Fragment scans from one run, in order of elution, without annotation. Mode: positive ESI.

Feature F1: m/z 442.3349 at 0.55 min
442.3371 = 100
425.3095 = 95
405.9610 = 15
59.0521 = 11
407.2681 = 10
175.1333 = 9
117.0958 = 8
233.1714 = 7
327.2915 = 6
59.0639 = 3
88.1163 = 3
107.0974 = 2
89.0568 = 2
117.0909 = 1
99.0796 = 1

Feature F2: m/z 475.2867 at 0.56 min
59.0629 = 100
88.1129 = 76
387.1841 = 27
416.2185 = 27
60.0652 = 22
419.2376 = 19
89.1165 = 18
415.0886 = 14
414.9618 = 11
136.9455 = 8
294.9258 = 8
119.0848 = 7
415.1233 = 7
392.9046 = 7
370.8892 = 7
59.0830 = 5
458.1753 = 5
105.0696 = 5
256.9640 = 5
328.2625 = 4
363.1811 = 3

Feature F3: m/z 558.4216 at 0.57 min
558.4191 = 100
541.3905 = 43
175.1310 = 10
117.0912 = 8
233.1761 = 6
59.0532 = 4
291.2153 = 4
498.2038 = 3
355.2802 = 2
349.2578 = 2
369.2673 = 2
309.2287 = 2
453.3725 = 1
483.3456 = 1
347.2155 = 1
144.1355 = 1
231.1653 = 1
454.1589 = 1
312.2009 = 1
144.1024 = 1
143.1214 = 1
397.2992 = 1
88.1134 = 1
57.0378 = 1
159.1438 = 1

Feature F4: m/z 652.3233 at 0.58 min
425.1336 = 100
415.2083 = 29
220.1749 = 28
219.1743 = 28
238.1801 = 22
453.1658 = 21
432.2345 = 21
221.1821 = 19
417.2187 = 13
454.1664 = 12
119.0866 = 9
416.2231 = 9
135.0782 = 8
416.2044 = 7
437.1857 = 7
383.9749 = 6
433.2297 = 5
238.1149 = 5
438.1885 = 4
410.1649 = 4
135.0880 = 4
456.1610 = 3
387.1815 = 3
238.1439 = 2
456.2017 = 2
438.2085 = 2
434.2556 = 2

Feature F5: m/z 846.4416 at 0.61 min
415.2104 = 100
432.2368 = 41
846.4391 = 14
119.0860 = 13
281.1384 = 11
135.0806 = 5
397.2002 = 3
295.1177 = 3
413.8814 = 2

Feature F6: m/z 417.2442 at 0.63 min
119.0858 = 100
120.0889 = 64
121.0928 = 15
135.0806 = 9
91.0555 = 3
136.0854 = 3
133.0634 = 3
297.1178 = 2
117.0718 = 2
283.1430 = 2
282.1335 = 2
118.0749 = 2
296.1267 = 1
77.0408 = 1
281.1385 = 1
107.0847 = 1

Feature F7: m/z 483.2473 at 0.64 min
483.2430 = 100
69.0464 = 54
119.0864 = 29
415.2221 = 17
415.2043 = 8
423.2180 = 6
422.9698 = 4
135.0799 = 4
281.1377 = 4

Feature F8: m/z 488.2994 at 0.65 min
327.2535 = 100
488.2981 = 48
74.0984 = 14
127.1105 = 10
299.2213 = 7
355.2813 = 6
428.0088 = 5
415.2065 = 4
57.0739 = 4
119.0849 = 3
383.3090 = 3
135.0818 = 3
109.1003 = 2
299.2362 = 2
386.0083 = 1
326.2058 = 1

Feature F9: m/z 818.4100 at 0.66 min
415.2108 = 100
432.2374 = 51
818.4180 = 23
387.1834 = 20
119.0861 = 10
404.2083 = 7
281.1394 = 5
135.0812 = 2
331.1321 = 2
295.1203 = 2
267.1197 = 1
281.1524 = 1
397.2052 = 1

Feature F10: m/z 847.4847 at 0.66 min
416.2160 = 100
415.2114 = 99
433.2422 = 43
432.2376 = 43
119.0865 = 17
281.1391 = 10
135.0810 = 5
120.0896 = 5
282.1424 = 5
295.1173 = 3
397.2002 = 2
398.2029 = 2
136.0840 = 1
414.8893 = 1
296.1223 = 1
413.8852 = 1

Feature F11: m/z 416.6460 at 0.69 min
119.0860 = 100
120.0892 = 59
135.0806 = 7
136.0837 = 5
91.0552 = 4
107.0865 = 3
133.0644 = 3
117.0689 = 2
92.0586 = 2
282.1416 = 2
108.0892 = 2
134.0686 = 1
118.0743 = 1
296.1196 = 1
398.2028 = 1
104.0615 = 1
281.1385 = 1

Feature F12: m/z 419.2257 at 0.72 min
119.0867 = 100
120.0877 = 80
298.9505 = 42
121.0947 = 26
384.3310 = 26
250.1237 = 25
134.0691 = 21
229.1835 = 20
274.9706 = 18
149.0242 = 17
249.1080 = 17
216.9504 = 16
133.0669 = 15
337.0954 = 15
402.1635 = 11
388.1948 = 11
376.9653 = 10
358.9712 = 10
135.0863 = 6
135.0781 = 3
133.0599 = 3

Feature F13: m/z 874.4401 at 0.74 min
443.2055 = 100
415.2092 = 81
460.2341 = 66
460.2665 = 63
432.2383 = 34
874.4289 = 29
119.0857 = 18
281.1352 = 4
459.2445 = 4
459.1777 = 4
309.1353 = 4
457.1747 = 3
135.0805 = 3
460.3590 = 2
397.2062 = 2
416.2149 = 2
453.1623 = 2
433.2432 = 1
456.1765 = 1
437.2115 = 1
295.1267 = 1
462.0529 = 1
814.1548 = 1

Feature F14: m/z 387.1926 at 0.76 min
331.1311 = 100
387.1931 = 97
175.0149 = 46
370.1844 = 33
314.1227 = 26
275.0679 = 11
313.1172 = 7
231.0776 = 7
83.0507 = 5
227.0459 = 5
258.0581 = 3
243.0783 = 2
57.0741 = 2
71.0522 = 2
105.0704 = 1
133.0675 = 1
181.0246 = 1
84.0525 = 1
369.1752 = 1

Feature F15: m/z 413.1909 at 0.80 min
133.0636 = 100
279.1234 = 76
395.1704 = 33
129.0623 = 19
396.3004 = 16
395.3401 = 16
119.0845 = 15
105.0737 = 10
111.0477 = 9
395.2868 = 8
151.0706 = 8
199.1061 = 6
135.0811 = 5
69.0313 = 2

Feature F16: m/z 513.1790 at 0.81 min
513.1780 = 100
453.1592 = 48
379.1061 = 11
319.0847 = 7
233.0462 = 5
471.1704 = 5
289.0766 = 4
245.0426 = 3
185.0104 = 3
247.0656 = 2
191.0384 = 2
124.9920 = 2
229.0531 = 2
277.0698 = 2
155.0032 = 2
167.0062 = 2
215.0368 = 1
259.0642 = 1
275.0573 = 1
235.0614 = 1
337.0938 = 1
263.0637 = 1
217.0613 = 1
136.9888 = 1
98.9743 = 1
209.0509 = 1
245.0252 = 1
251.0574 = 1

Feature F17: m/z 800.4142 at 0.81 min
415.2103 = 100
369.1808 = 63
386.2070 = 26
432.2378 = 25
800.4073 = 20
313.1194 = 14
119.0861 = 11
281.1389 = 8
135.0796 = 4
397.1992 = 2
295.1146 = 2
413.8970 = 1
783.3796 = 1

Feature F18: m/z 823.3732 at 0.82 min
437.1914 = 100
823.3746 = 36
409.1724 = 18
455.1644 = 10
453.1643 = 7
454.1711 = 5
407.1323 = 2
455.1945 = 1

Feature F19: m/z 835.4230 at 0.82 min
421.2173 = 100
835.4191 = 39
437.1925 = 14
420.2263 = 3
439.2326 = 3
287.1480 = 2
467.1852 = 2
453.1768 = 2
421.1612 = 2
419.1852 = 1

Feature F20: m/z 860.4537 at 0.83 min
429.2245 = 100
446.2516 = 58
415.2107 = 22
860.4498 = 17
119.0861 = 8
437.1918 = 8
432.2381 = 5
798.1656 = 4
133.1014 = 4
295.1561 = 3
446.3003 = 3
281.1365 = 3
445.2417 = 2
453.1716 = 2
798.2014 = 2
446.3611 = 1
135.0808 = 1
473.2584 = 1
798.1406 = 1
474.2619 = 1
411.2128 = 1

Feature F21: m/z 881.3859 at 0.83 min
467.1797 = 100
881.3838 = 14
453.1667 = 12
467.3165 = 1
437.1875 = 1
466.2207 = 1
465.6880 = 1
821.1365 = 1

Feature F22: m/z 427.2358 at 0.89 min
427.2350 = 100
59.0632 = 35
410.3307 = 3
410.3097 = 3
119.0861 = 2
363.3293 = 2
344.9753 = 2
263.0939 = 1
360.9578 = 1
391.3146 = 1
133.0891 = 1
135.0792 = 1
133.0720 = 1

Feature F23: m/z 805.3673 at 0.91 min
437.1916 = 100
805.3652 = 22
391.1720 = 13
407.1823 = 6
421.2034 = 5
407.1306 = 2
437.1379 = 1
421.1810 = 1
391.2171 = 1
453.1656 = 1
435.1528 = 1
435.8037 = 1

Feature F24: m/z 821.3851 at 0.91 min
437.1924 = 100
407.1824 = 72
821.3859 = 38
453.1680 = 27
407.1302 = 4
479.2390 = 3
423.1567 = 3

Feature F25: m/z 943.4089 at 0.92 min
529.2054 = 100
943.4060 = 68
473.1440 = 57
437.1915 = 19
438.1899 = 9
529.2442 = 4
545.1796 = 3
819.1166 = 2
453.1736 = 2
821.1436 = 1
409.1731 = 1
547.1926 = 1
907.5487 = 1

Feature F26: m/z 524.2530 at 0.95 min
451.1639 = 100
395.1000 = 28
331.1294 = 15
524.2535 = 11
433.1511 = 9
377.0881 = 7
387.1926 = 7
507.2256 = 6
321.0281 = 2
339.0358 = 2
175.0156 = 2
165.0325 = 2
231.0782 = 2
450.1535 = 1
313.1208 = 1
369.1836 = 1
275.0646 = 1

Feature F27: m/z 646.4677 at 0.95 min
646.4671 = 100
437.2065 = 17
543.9319 = 14
304.2872 = 10
564.3014 = 9
133.0857 = 9
299.2551 = 7
572.0844 = 5
346.0204 = 4

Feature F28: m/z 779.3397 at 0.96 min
437.1924 = 100
365.1356 = 83
779.3414 = 24
437.1471 = 6
381.1137 = 5
719.2766 = 2
436.1563 = 2
435.1453 = 2
481.2011 = 1
381.0952 = 1
776.8708 = 1
479.2391 = 1
453.1697 = 1
437.9933 = 1
435.7953 = 1

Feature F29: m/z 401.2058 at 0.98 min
401.2072 = 100
59.0627 = 96
133.0646 = 34
134.0696 = 31
188.1141 = 29
187.1083 = 25
160.1178 = 12
233.1222 = 12
119.0864 = 12
256.9630 = 10
366.2950 = 9
296.9650 = 8
120.0879 = 8
257.1440 = 8
234.1203 = 7
345.1396 = 7
338.9768 = 7
159.1233 = 5
59.0856 = 5
345.1199 = 4
344.1557 = 4
312.1783 = 4
240.1307 = 4
228.0501 = 4
88.1164 = 3
83.0523 = 3
169.1021 = 3
147.1135 = 3

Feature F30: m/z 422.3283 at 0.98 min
349.0953 = 100
405.1591 = 92
422.3253 = 82
293.0323 = 20
175.0145 = 11
231.0766 = 2
95.0849 = 2
85.0262 = 2
109.1040 = 2
85.0337 = 2
321.1373 = 2
144.1039 = 2
83.0521 = 1
315.0074 = 1
81.0692 = 1
288.1613 = 1

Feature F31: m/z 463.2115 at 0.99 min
463.2122 = 100
422.1754 = 18
59.0619 = 14
403.1373 = 12
381.1146 = 6
422.2061 = 6
342.9706 = 4
59.0763 = 3
296.8762 = 3
296.9480 = 2
446.1155 = 2
365.1272 = 2

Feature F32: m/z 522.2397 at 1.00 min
449.1488 = 100
393.0865 = 38
522.2399 = 13
505.2175 = 13
337.0233 = 10
260.9914 = 5
466.1749 = 2
105.0698 = 2
385.1651 = 1
265.1044 = 1

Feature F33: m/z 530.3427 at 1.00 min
474.1511 = 100
530.3444 = 96
473.1477 = 25
410.1826 = 22
88.1118 = 18
495.4020 = 18
369.2608 = 11
327.2556 = 9
341.2738 = 7
133.0841 = 7
289.2680 = 5
409.1765 = 4
366.1384 = 4
355.2854 = 4
327.2019 = 4
341.2329 = 3
477.3730 = 2
470.1693 = 2
104.1092 = 2
184.0682 = 2
88.0787 = 2
59.0634 = 2
132.1388 = 1
127.1127 = 1

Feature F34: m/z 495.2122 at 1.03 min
495.2149 = 100
184.0729 = 14
435.1602 = 6
185.0752 = 4
374.9379 = 2
477.3180 = 2
124.9988 = 1
216.9487 = 1
86.0989 = 1
59.0662 = 1

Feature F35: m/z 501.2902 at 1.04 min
501.2922 = 100
59.0629 = 15
419.1970 = 6
119.0854 = 5
419.1800 = 5
433.1741 = 4
483.3446 = 4
360.2604 = 4
484.3923 = 4
377.0904 = 3
440.9631 = 3
297.1388 = 3
360.2468 = 3
448.3421 = 3
441.1173 = 3
445.1622 = 2
484.3566 = 2
483.2909 = 2
419.2172 = 2
400.2530 = 2
69.0476 = 2
343.2087 = 2
282.9748 = 1
483.2697 = 1
159.1143 = 1
396.9295 = 1
135.0746 = 1
359.2350 = 1

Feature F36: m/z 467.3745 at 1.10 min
449.3599 = 100
431.3504 = 81
449.3970 = 42
403.3530 = 37
413.3351 = 28
408.1360 = 24
450.3568 = 21
265.2214 = 19
347.1478 = 18
319.2318 = 14
315.2751 = 14
407.1643 = 12
449.3391 = 10
431.3716 = 8
365.2580 = 8
347.1702 = 7
133.0977 = 7
71.0668 = 7
277.2151 = 7
259.1960 = 6
83.0858 = 5
59.0705 = 5
273.2615 = 3
135.0784 = 2

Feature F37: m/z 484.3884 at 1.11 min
484.3834 = 100
467.3701 = 93
431.3497 = 67
449.3611 = 47
327.2025 = 34
403.3527 = 33
413.3419 = 24
88.1133 = 18
177.1129 = 7
385.3527 = 7
389.3401 = 7
133.0853 = 6
89.0614 = 6
279.2340 = 5
337.2363 = 5
371.3304 = 5
135.1179 = 4
275.2693 = 4
421.3773 = 4
229.2210 = 4
161.1314 = 4
421.3568 = 4
221.1358 = 4
395.3409 = 3
377.3268 = 3
137.1300 = 3
239.1517 = 3
317.2391 = 3

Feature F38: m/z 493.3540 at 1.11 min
493.3472 = 100
364.1696 = 11
476.3054 = 9
355.2929 = 8
349.2354 = 7
184.0715 = 5
449.1446 = 5
335.1273 = 4
363.1625 = 4
307.1073 = 3
421.3223 = 3
420.2375 = 3
389.2729 = 3
327.2309 = 3
327.2536 = 3
327.2666 = 3
457.3806 = 2
59.0635 = 2
349.2507 = 2
145.1149 = 2
476.2858 = 2
433.1660 = 1
185.0820 = 1

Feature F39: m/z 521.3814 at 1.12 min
184.0728 = 100
185.0756 = 28
503.3320 = 7
504.2380 = 7
377.2713 = 4
124.9983 = 4
86.0971 = 2
355.2845 = 2
337.2738 = 1

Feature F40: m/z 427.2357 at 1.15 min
427.2347 = 100
59.0619 = 56
262.9760 = 16
344.9864 = 14
133.0691 = 8
119.0916 = 5
88.1154 = 5

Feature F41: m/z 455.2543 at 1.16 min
59.0619 = 100
455.2538 = 78

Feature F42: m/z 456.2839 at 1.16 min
456.2839 = 100
156.1367 = 16
59.0623 = 16
397.2013 = 6
403.3256 = 5
385.3104 = 5
421.3251 = 4
60.0665 = 2
88.1113 = 2
198.1442 = 2
119.0847 = 2
375.3339 = 2
439.3436 = 1
135.0805 = 1
438.3398 = 1
421.3459 = 1
344.9348 = 1
337.1912 = 1
167.1020 = 1
235.2080 = 1
396.2560 = 1
98.0985 = 1
60.0793 = 1

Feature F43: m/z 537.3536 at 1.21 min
537.3484 = 100
502.3904 = 42
520.2406 = 28
372.9364 = 14
450.1356 = 14
390.9554 = 13
519.4233 = 13
393.0722 = 11
400.1848 = 9
416.9311 = 8
282.0463 = 6
105.0723 = 6
281.0560 = 5
123.0907 = 5
338.0184 = 5
449.1659 = 4
414.9691 = 4
389.3441 = 4
372.9526 = 4
337.0137 = 3
279.1879 = 3
133.0643 = 2

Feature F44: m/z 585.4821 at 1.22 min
526.2331 = 100
585.4877 = 53
525.3376 = 44
104.1035 = 25
59.0619 = 24
525.2794 = 22
299.1346 = 8
59.0680 = 6
104.1136 = 5

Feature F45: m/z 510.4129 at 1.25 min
475.3802 = 100
493.3792 = 64
457.3623 = 55
510.4135 = 41
439.3498 = 24
493.3969 = 22
184.0719 = 18
429.3730 = 16
211.2009 = 12
343.2620 = 11
317.2372 = 11
421.3447 = 10
279.2311 = 10
327.2030 = 7
325.2511 = 7
235.1673 = 7
493.3012 = 7
397.2021 = 6
379.2722 = 6
345.2759 = 6
147.1169 = 5
135.1219 = 5
494.3283 = 4
429.3551 = 4
411.3663 = 4
173.1314 = 4
161.1079 = 4
221.1255 = 3

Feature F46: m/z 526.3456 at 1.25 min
526.3449 = 100
385.2729 = 89
467.2767 = 48
508.2844 = 34
337.2708 = 11
104.1075 = 7
423.2486 = 7
354.2833 = 6
343.2819 = 6
161.0168 = 4
311.2401 = 4
287.2564 = 3
491.3682 = 3
145.0996 = 3
119.0854 = 3
249.1793 = 2
171.1161 = 2
509.3771 = 2
502.3300 = 2
62.0640 = 2
293.2276 = 2
476.3082 = 2
129.0723 = 2
157.0978 = 2
465.2399 = 2
131.0858 = 2
185.1382 = 2
354.2704 = 2

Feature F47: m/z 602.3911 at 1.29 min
544.3386 = 100
184.0732 = 12
602.3955 = 8
526.3294 = 6
104.1074 = 3
486.2816 = 1

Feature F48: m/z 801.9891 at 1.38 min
542.3199 = 100
801.9846 = 31
483.2457 = 28
520.3384 = 9
566.3211 = 8
518.3210 = 6
544.3348 = 5
543.3257 = 5
104.1069 = 4
558.2951 = 4
507.2468 = 3
484.2446 = 2
459.2485 = 2
740.2102 = 2
521.3491 = 1
567.3294 = 1
623.4355 = 1
184.0733 = 1

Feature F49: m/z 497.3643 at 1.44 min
184.0733 = 100
185.0758 = 30
479.3319 = 8
124.9995 = 4
86.0970 = 2
495.7480 = 1
314.2763 = 1

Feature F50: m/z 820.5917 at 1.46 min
820.5989 = 100
518.3207 = 26
635.3839 = 12
542.3188 = 8
459.2449 = 2
133.0861 = 2
803.5712 = 2
177.1122 = 2
483.2501 = 1
89.0598 = 1
520.3325 = 1

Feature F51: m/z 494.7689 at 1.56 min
477.3678 = 100
184.0752 = 77
476.3829 = 70
166.0604 = 9
124.9999 = 8
423.3253 = 7
104.1086 = 3

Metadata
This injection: method: positive mode; run type: pooled QC
Study: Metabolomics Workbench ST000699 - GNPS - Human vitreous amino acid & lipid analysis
